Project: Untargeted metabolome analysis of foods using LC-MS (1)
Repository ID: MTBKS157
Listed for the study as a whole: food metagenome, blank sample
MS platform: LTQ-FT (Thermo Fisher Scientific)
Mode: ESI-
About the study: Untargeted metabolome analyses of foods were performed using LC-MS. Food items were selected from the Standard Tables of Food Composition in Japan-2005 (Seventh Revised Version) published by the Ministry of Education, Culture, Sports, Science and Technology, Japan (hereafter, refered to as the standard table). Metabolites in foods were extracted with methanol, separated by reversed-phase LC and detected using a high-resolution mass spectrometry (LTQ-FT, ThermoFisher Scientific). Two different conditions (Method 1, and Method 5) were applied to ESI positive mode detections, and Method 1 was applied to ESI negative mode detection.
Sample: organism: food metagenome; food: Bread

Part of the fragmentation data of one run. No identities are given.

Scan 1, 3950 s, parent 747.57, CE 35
m/z | Relative intensity [%]
----- | -----
687.62 | 100

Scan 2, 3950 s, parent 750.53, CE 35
m/z | Relative intensity [%]
----- | -----
688.99 | 3
689.85 | 39
690.51 | 100

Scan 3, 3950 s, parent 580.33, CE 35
m/z | Relative intensity [%]
----- | -----
520.33 | 100

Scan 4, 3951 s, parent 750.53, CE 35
m/z | Relative intensity [%]
----- | -----
228.14 | 2
476.54 | 2
665.39 | 2
687.80 | 5
690.41 | 17
691.95 | 88
692.57 | 100
705.70 | 3
715.11 | 3

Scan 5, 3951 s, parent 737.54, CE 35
m/z | Relative intensity [%]
----- | -----
687.62 | 100
691.42 | 6

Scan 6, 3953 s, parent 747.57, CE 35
m/z | Relative intensity [%]
----- | -----
687.58 | 100

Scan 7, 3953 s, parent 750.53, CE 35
m/z | Relative intensity [%]
----- | -----
689.77 | 53
690.53 | 100

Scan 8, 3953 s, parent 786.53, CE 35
m/z | Relative intensity [%]
----- | -----
279.26 | 3
281.36 | 4
283.36 | 9
415.21 | 3
417.33 | 7
419.31 | 14
437.24 | 4
699.42 | 100

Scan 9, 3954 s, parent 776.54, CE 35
m/z | Relative intensity [%]
----- | -----
688.48 | 4
716.42 | 100

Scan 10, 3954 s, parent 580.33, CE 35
m/z | Relative intensity [%]
----- | -----
520.32 | 100

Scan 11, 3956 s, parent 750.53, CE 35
m/z | Relative intensity [%]
----- | -----
689.80 | 52
690.50 | 100

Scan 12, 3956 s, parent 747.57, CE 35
m/z | Relative intensity [%]
----- | -----
687.65 | 39
688.63 | 100

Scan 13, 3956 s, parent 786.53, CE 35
m/z | Relative intensity [%]
----- | -----
279.33 | 3
281.35 | 4
283.40 | 6
415.24 | 4
417.26 | 8
419.41 | 13
437.43 | 3
699.49 | 100

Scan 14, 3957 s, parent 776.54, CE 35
m/z | Relative intensity [%]
----- | -----
688.60 | 5
689.51 | 3
716.43 | 100

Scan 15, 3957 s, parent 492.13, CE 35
m/z | Relative intensity [%]
----- | -----
294.29 | 8
295.26 | 7
445.55 | 3
448.13 | 2
454.16 | 44
455.15 | 15
456.28 | 100

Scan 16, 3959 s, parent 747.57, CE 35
m/z | Relative intensity [%]
----- | -----
687.82 | 24
688.64 | 100

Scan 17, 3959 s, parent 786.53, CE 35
m/z | Relative intensity [%]
----- | -----
279.32 | 3
281.31 | 3
283.25 | 6
415.25 | 4
417.30 | 6
419.36 | 11
435.38 | 2
437.37 | 3
699.42 | 100

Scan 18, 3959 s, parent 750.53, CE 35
m/z | Relative intensity [%]
----- | -----
690.81 | 26
691.53 | 100

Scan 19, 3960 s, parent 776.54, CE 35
m/z | Relative intensity [%]
----- | -----
688.46 | 4
689.59 | 3
716.45 | 100

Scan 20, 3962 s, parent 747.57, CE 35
m/z | Relative intensity [%]
----- | -----
687.75 | 33
688.63 | 100

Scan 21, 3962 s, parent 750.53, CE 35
m/z | Relative intensity [%]
----- | -----
690.48 | 27
691.48 | 100

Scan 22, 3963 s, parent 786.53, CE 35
m/z | Relative intensity [%]
----- | -----
279.31 | 4
281.33 | 3
283.40 | 7
284.29 | 2
415.17 | 3
416.08 | 2
417.22 | 9
418.81 | 7
419.53 | 8
420.32 | 4
437.33 | 3
699.48 | 100
700.44 | 87

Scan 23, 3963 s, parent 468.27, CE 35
m/z | Relative intensity [%]
----- | -----
196.05 | 2
271.23 | 100
432.08 | 2

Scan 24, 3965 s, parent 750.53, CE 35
m/z | Relative intensity [%]
----- | -----
690.58 | 45
691.50 | 100

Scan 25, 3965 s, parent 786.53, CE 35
m/z | Relative intensity [%]
----- | -----
279.32 | 2
281.26 | 3
283.26 | 5
284.30 | 2
415.31 | 4
417.27 | 6
419.27 | 12
420.29 | 4
435.53 | 2
437.41 | 5
699.46 | 100
700.44 | 77

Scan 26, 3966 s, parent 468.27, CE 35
m/z | Relative intensity [%]
----- | -----
214.11 | 2
271.25 | 100
431.93 | 2

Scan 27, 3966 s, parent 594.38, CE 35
m/z | Relative intensity [%]
----- | -----
534.38 | 100

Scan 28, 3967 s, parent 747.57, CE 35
m/z | Relative intensity [%]
----- | -----
687.55 | 2
689.02 | 26
689.76 | 100

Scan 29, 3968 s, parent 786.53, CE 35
m/z | Relative intensity [%]
----- | -----
279.32 | 2
281.29 | 3
283.24 | 6
284.18 | 2
415.40 | 4
417.22 | 6
418.25 | 2
419.36 | 18
420.29 | 5
437.40 | 4
699.40 | 100
700.44 | 59

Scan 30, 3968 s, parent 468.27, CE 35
m/z | Relative intensity [%]
----- | -----
196.04 | 2
271.26 | 100
432.07 | 3

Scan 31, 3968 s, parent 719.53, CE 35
m/z | Relative intensity [%]
----- | -----
659.63 | 100

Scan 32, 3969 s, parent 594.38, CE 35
m/z | Relative intensity [%]
----- | -----
534.40 | 100
535.42 | 2
558.14 | 3

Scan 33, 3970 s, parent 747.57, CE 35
m/z | Relative intensity [%]
----- | -----
687.97 | 4
688.82 | 17
689.66 | 100

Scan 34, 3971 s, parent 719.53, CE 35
m/z | Relative intensity [%]
----- | -----
659.56 | 100
701.63 | 2

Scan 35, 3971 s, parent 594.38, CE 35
m/z | Relative intensity [%]
----- | -----
534.44 | 100

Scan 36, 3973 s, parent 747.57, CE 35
m/z | Relative intensity [%]
----- | -----
687.60 | 100

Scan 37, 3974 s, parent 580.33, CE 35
m/z | Relative intensity [%]
----- | -----
520.34 | 100

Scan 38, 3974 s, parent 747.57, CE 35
m/z | Relative intensity [%]
----- | -----
687.87 | 7
688.58 | 28
689.70 | 100
731.46 | 4

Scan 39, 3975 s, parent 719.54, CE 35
m/z | Relative intensity [%]
----- | -----
659.62 | 100

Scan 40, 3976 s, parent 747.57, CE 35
m/z | Relative intensity [%]
----- | -----
687.54 | 100

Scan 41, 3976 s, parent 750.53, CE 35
m/z | Relative intensity [%]
----- | -----
689.80 | 53
690.49 | 100

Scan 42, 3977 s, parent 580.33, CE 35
m/z | Relative intensity [%]
----- | -----
520.33 | 100

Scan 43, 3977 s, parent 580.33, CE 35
m/z | Relative intensity [%]
----- | -----
520.37 | 100
521.31 | 41

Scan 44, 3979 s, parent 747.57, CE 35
m/z | Relative intensity [%]
----- | -----
687.55 | 100

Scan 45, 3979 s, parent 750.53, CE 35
m/z | Relative intensity [%]
----- | -----
689.75 | 50
690.50 | 100

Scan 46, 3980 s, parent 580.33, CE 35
m/z | Relative intensity [%]
----- | -----
520.32 | 100

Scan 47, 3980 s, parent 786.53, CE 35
m/z | Relative intensity [%]
----- | -----
281.25 | 3
283.39 | 6
415.22 | 2
417.37 | 6
419.30 | 12
437.31 | 2
699.46 | 100

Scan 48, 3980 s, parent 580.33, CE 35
m/z | Relative intensity [%]
----- | -----
520.37 | 100
521.34 | 24

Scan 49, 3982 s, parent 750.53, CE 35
m/z | Relative intensity [%]
----- | -----
689.73 | 57
690.50 | 100

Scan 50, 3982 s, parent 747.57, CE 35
m/z | Relative intensity [%]
----- | -----
687.74 | 44
688.60 | 100

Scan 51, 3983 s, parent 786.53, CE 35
m/z | Relative intensity [%]
----- | -----
279.40 | 3
281.28 | 2
283.31 | 5
415.24 | 3
417.27 | 6
419.34 | 13
435.35 | 2
437.36 | 3
699.40 | 100
